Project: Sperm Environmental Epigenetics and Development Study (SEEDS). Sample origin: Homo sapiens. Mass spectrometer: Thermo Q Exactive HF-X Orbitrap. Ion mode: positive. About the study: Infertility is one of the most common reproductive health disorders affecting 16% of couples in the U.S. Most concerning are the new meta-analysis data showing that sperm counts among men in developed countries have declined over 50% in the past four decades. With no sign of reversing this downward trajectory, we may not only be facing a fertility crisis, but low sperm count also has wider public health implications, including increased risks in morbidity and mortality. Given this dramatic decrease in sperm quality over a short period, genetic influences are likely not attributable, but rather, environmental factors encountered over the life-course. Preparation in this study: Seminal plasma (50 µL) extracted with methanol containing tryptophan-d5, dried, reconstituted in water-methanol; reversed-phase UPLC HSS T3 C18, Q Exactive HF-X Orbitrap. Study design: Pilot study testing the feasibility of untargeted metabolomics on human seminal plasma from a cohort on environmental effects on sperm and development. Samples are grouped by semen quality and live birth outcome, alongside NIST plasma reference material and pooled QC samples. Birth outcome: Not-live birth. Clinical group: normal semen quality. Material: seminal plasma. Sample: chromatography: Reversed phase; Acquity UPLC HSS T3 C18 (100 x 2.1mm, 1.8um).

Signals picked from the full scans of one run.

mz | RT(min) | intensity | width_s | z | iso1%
802.909 | 5.17 | 9.3e6 | 9 | 2 | 144
459.379 | 5.17 | 3.9e6 | 6 | - | -
459.236 | 5.17 | 2.5e6 | 6 | - | -
653.512 | 5.17 | 2.1e6 | 6 | - | -
459.666 | 5.17 | 1.9e6 | 6 | - | -
808.905 | 5.17 | 1.7e6 | 6 | - | -
71.412 | 5.17 | 1.7e6 | 6 | - | -
71.435 | 5.17 | 1.6e6 | 6 | - | -
459.810 | 5.17 | 1.3e6 | 6 | - | -
650.519 | 5.17 | 1.3e6 | 6 | - | -
808.655 | 5.17 | 1.2e6 | 6 | - | -
71.390 | 5.17 | 9.7e5 | 6 | - | -
71.457 | 5.17 | 9.1e5 | 6 | - | -
491.770 | 5.19 | 2.6e7 | 8 | 2 | 46
261.131 | 5.19 | 9.2e6 | 6 | - | -
662.805 | 5.19 | 8.8e6 | 6 | 2 | 72
616.015 | 5.19 | 1.2e6 | 6 | - | -
718.349 | 5.19 | 1.0e6 | 6 | 3 | 194
510.743 | 5.19 | 1.0e6 | 9 | - | -
302.196 | 5.22 | 7.2e6 | 9 | - | -
718.516 | 5.22 | 2.0e6 | 6 | 3 | 94
130.159 | 5.22 | 1.2e6 | 13 | - | -
657.071 | 5.26 | 1.5e7 | 6 | - | -
132.102 | 5.26 | 1.2e7 | 62 | - | -
664.312 | 5.26 | 1.1e6 | 7 | - | -
136.076 | 5.31 | 4.4e6 | 7 | - | -
182.081 | 5.31 | 3.9e6 | 6 | - | -
302.196 | 5.37 | 1.7e7 | 5 | - | -
140.068 | 5.37 | 4.4e6 | 8 | - | -
124.073 | 5.37 | 8.7e5 | 34 | - | -
540.280 | 5.39 | 3.4e6 | 8 | 3 | 107
383.702 | 5.42 | 2.2e6 | 5 | - | -
109.065 | 5.44 | 9.7e6 | 6 | - | -
95.049 | 5.44 | 9.6e6 | 6 | - | -
540.447 | 5.44 | 4.5e6 | 8 | 3 | 60
648.937 | 5.44 | 3.6e6 | 8 | - | -
511.267 | 5.44 | 3.5e6 | 8 | 3 | 97
810.418 | 5.44 | 3.2e6 | 10 | - | -
810.167 | 5.44 | 3.1e6 | 8 | 2 | 69
162.055 | 5.44 | 3.1e6 | 7 | - | -
648.335 | 5.47 | 1.2e7 | 8 | - | -
648.535 | 5.47 | 1.0e7 | 9 | - | -
590.027 | 5.47 | 8.9e6 | 6 | - | -
648.134 | 5.47 | 6.9e6 | 16 | 1 | 18
648.736 | 5.47 | 6.8e6 | 9 | - | -
809.917 | 5.47 | 1.8e6 | 8 | - | -
584.570 | 5.49 | 2.2e7 | 4 | - | -
467.255 | 5.49 | 1.0e7 | 4 | - | -
300.180 | 5.49 | 5.5e6 | 4 | - | -
482.505 | 5.52 | 1.2e6 | 8 | - | -
422.201 | 5.54 | 2.7e7 | 4 | 2 | 35
190.050 | 5.54 | 1.2e7 | 4 | - | -
186.124 | 5.54 | 1.2e7 | 4 | - | -
506.225 | 5.54 | 1.1e7 | 4 | - | -
406.219 | 5.54 | 7.3e6 | 4 | 2 | 55
431.238 | 5.54 | 2.7e6 | 7 | - | -
430.229 | 5.54 | 1.9e6 | 7 | - | -
258.170 | 5.56 | 7.4e6 | 4 | - | -
748.125 | 5.58 | 1.6e7 | 7 | - | -
120.081 | 5.58 | 1.5e7 | 5 | 1 | 7
748.376 | 5.58 | 1.3e7 | 7 | - | -
598.702 | 5.58 | 1.1e7 | 7 | - | -
166.086 | 5.58 | 6.6e6 | 7 | - | -
302.196 | 5.58 | 3.8e6 | 8 | - | -
599.303 | 5.58 | 3.1e6 | 4 | - | -
103.054 | 5.58 | 1.9e6 | 6 | - | -
621.324 | 5.61 | 2.7e7 | 6 | - | -
621.073 | 5.61 | 2.0e7 | 6 | 2 | 93
497.260 | 5.61 | 1.4e7 | 6 | - | -
497.060 | 5.61 | 1.2e7 | 6 | - | -
497.461 | 5.61 | 1.1e7 | 6 | - | -
621.825 | 5.61 | 8.7e6 | 6 | - | -
744.132 | 5.61 | 8.2e6 | 4 | - | -
497.662 | 5.61 | 4.6e6 | 6 | - | -
532.273 | 5.61 | 4.6e6 | 7 | - | -
827.762 | 5.61 | 3.1e6 | 6 | 3 | 127
122.975 | 5.61 | 8.1e5 | 13 | - | -
648.732 | 5.63 | 3.0e6 | 7 | - | -
648.532 | 5.63 | 2.9e6 | 7 | - | -
560.036 | 5.63 | 1.8e6 | 10 | - | -
197.078 | 5.66 | 8.8e5 | 57 | - | -
130.050 | 5.68 | 1.1e7 | 6 | - | -
129.066 | 5.68 | 1.3e6 | 9 | - | -
136.076 | 5.68 | 1.1e6 | 9 | - | -
522.023 | 5.70 | 1.1e7 | 6 | 2 | 56
482.249 | 5.70 | 1.0e7 | 10 | - | -
522.274 | 5.70 | 8.7e6 | 6 | 2 | 33
430.566 | 5.70 | 6.8e6 | 6 | 3 | 70
346.222 | 5.70 | 3.3e6 | 6 | - | -
141.102 | 5.70 | 3.3e6 | 6 | - | -
214.119 | 5.70 | 3.3e6 | 13 | - | -
423.220 | 5.70 | 2.4e6 | 10 | - | -
169.097 | 5.70 | 1.6e6 | 7 | - | -
511.272 | 5.72 | 2.8e7 | 6 | - | -
524.000 | 5.72 | 4.2e6 | 4 | - | -
570.952 | 5.72 | 3.8e6 | 4 | 3 | 85
523.499 | 5.72 | 2.9e6 | 4 | - | -
535.281 | 5.72 | 9.0e5 | 6 | - | -
517.485 | 5.75 | 8.1e6 | 5 | - | -
646.604 | 5.75 | 7.1e6 | 6 | - | -
517.284 | 5.75 | 5.9e6 | 6 | - | -
517.685 | 5.75 | 5.0e6 | 9 | - | -
646.855 | 5.75 | 3.9e6 | 6 | - | -
517.886 | 5.75 | 3.3e6 | 6 | - | -
561.291 | 5.75 | 2.7e6 | 7 | - | -
647.105 | 5.75 | 2.7e6 | 5 | - | -
157.019 | 5.75 | 2.3e6 | 12 | - | -
518.086 | 5.75 | 1.4e6 | 5 | - | -
560.789 | 5.75 | 9.6e5 | 25 | - | -
646.353 | 5.77 | 2.6e6 | 6 | - | -
710.050 | 5.80 | 1.7e7 | 5 | 3 | 104
533.542 | 5.80 | 1.4e7 | 5 | - | -
555.300 | 5.80 | 2.8e6 | 5 | - | -
431.237 | 5.80 | 2.4e6 | 9 | - | -
163.977 | 5.82 | 2.0e7 | 30 | - | -
648.931 | 5.82 | 2.8e6 | 6 | - | -
649.132 | 5.82 | 1.9e6 | 6 | - | -
304.212 | 5.85 | 2.0e7 | 5 | - | -
120.081 | 5.85 | 1.6e7 | 9 | - | -
512.911 | 5.85 | 1.3e7 | 6 | 3 | 79
616.835 | 5.85 | 9.8e6 | 8 | - | -
384.935 | 5.85 | 8.4e6 | 5 | 2 | 35
385.186 | 5.85 | 7.5e6 | 5 | - | -
197.129 | 5.85 | 6.1e6 | 5 | - | -
493.669 | 5.85 | 2.6e6 | 6 | - | -
623.302 | 5.85 | 1.6e6 | 8 | - | -
560.286 | 5.85 | 1.4e6 | 9 | - | -
305.157 | 5.88 | 7.3e6 | 5 | - | -
443.882 | 5.88 | 5.9e6 | 8 | 3 | 64
286.176 | 5.90 | 1.7e6 | 9 | - | -
120.081 | 5.93 | 2.1e7 | 4 | - | -
482.003 | 5.93 | 3.8e6 | 8 | - | -
487.251 | 5.93 | 1.6e6 | 6 | - | -
263.129 | 5.93 | 1.2e6 | 30 | - | -
488.275 | 5.95 | 5.3e6 | 6 | - | -
675.542 | 5.95 | 1.2e6 | 6 | - | -
628.331 | 5.98 | 7.6e6 | 7 | - | -
628.081 | 5.98 | 6.1e6 | 6 | 2 | 93
502.867 | 5.98 | 4.7e6 | 9 | - | -
502.666 | 5.98 | 3.4e6 | 6 | - | -
628.833 | 5.98 | 2.8e6 | 11 | - | -
503.067 | 5.98 | 2.7e6 | 7 | - | -
503.268 | 5.98 | 1.6e6 | 6 | - | -
183.063 | 5.98 | 1.2e6 | 6 | - | -
675.341 | 5.98 | 1.2e6 | 6 | - | -
202.151 | 5.98 | 1.1e6 | 9 | - | -
656.720 | 6.00 | 3.8e6 | 9 | - | -
139.073 | 6.03 | 1.7e7 | 22 | - | -
134.996 | 6.03 | 1.1e7 | 33 | - | -
140.068 | 6.03 | 3.9e6 | 21 | - | -
421.306 | 6.03 | 2.8e6 | 10 | 1 | 30
182.081 | 6.03 | 2.3e6 | 6 | - | -
83.022 | 6.03 | 1.7e6 | 10 | - | -
115.075 | 6.03 | 1.0e6 | 7 | - | -
263.149 | 6.03 | 9.9e5 | 22 | - | -
163.977 | 6.05 | 2.1e7 | 20 | - | -
116.071 | 6.05 | 1.7e7 | 33 | 1 | 6
132.958 | 6.05 | 1.4e7 | 89 | 1 | 3
569.810 | 6.05 | 4.9e6 | 10 | - | -
195.099 | 6.05 | 1.1e6 | 12 | - | -
122.975 | 6.05 | 1.1e6 | 27 | - | -
191.068 | 6.05 | 9.7e5 | 19 | - | -
90.977 | 6.05 | 9.6e5 | 85 | - | -
285.121 | 6.08 | 2.0e7 | 16 | 1 | 15
121.084 | 6.08 | 2.8e6 | 32 | - | -
103.054 | 6.08 | 2.5e6 | 27 | - | -
535.002 | 6.08 | 2.4e6 | 6 | - | -
712.667 | 6.08 | 2.2e6 | 6 | - | -
435.894 | 6.08 | 1.1e6 | 6 | - | -
91.054 | 6.08 | 1.0e6 | 35 | - | -
624.313 | 6.10 | 2.1e7 | 7 | - | -
264.136 | 6.10 | 2.4e6 | 30 | - | -
136.076 | 6.10 | 2.1e6 | 9 | - | -
557.878 | 6.15 | 1.9e7 | 5 | - | -
540.048 | 6.15 | 9.3e6 | 6 | - | -
348.238 | 6.15 | 6.9e6 | 8 | - | -
540.299 | 6.15 | 5.4e6 | 6 | - | -
75.547 | 6.15 | 5.3e6 | 5 | - | -
75.548 | 6.15 | 3.3e6 | 5 | - | -
303.194 | 6.15 | 2.1e6 | 6 | - | -
265.105 | 6.22 | 1.3e6 | 6 | - | -
618.318 | 6.25 | 1.2e7 | 8 | - | -
324.178 | 6.25 | 4.9e6 | 6 | - | -
616.329 | 6.25 | 2.9e6 | 9 | - | -
616.078 | 6.25 | 2.2e6 | 9 | - | -
302.185 | 6.25 | 1.4e6 | 9 | - | -
689.589 | 6.27 | 2.5e7 | 4 | 2 | 114
552.073 | 6.27 | 1.6e7 | 9 | - | -
551.873 | 6.27 | 1.2e7 | 8 | - | -
254.162 | 6.30 | 2.3e7 | 5 | - | -
193.084 | 6.30 | 4.0e6 | 18 | 1 | 9
692.747 | 6.30 | 2.1e6 | 6 | - | -
692.948 | 6.30 | 2.0e6 | 6 | - | -
693.148 | 6.30 | 1.6e6 | 9 | - | -
692.547 | 6.30 | 1.4e6 | 6 | - | -
203.159 | 6.30 | 1.0e6 | 9 | - | -
173.029 | 6.33 | 1.9e7 | 62 | - | -
125.039 | 6.33 | 4.5e6 | 368 | - | -
423.322 | 6.33 | 3.3e6 | 9 | 1 | 25
880.261 | 6.33 | 1.3e6 | 6 | - | -
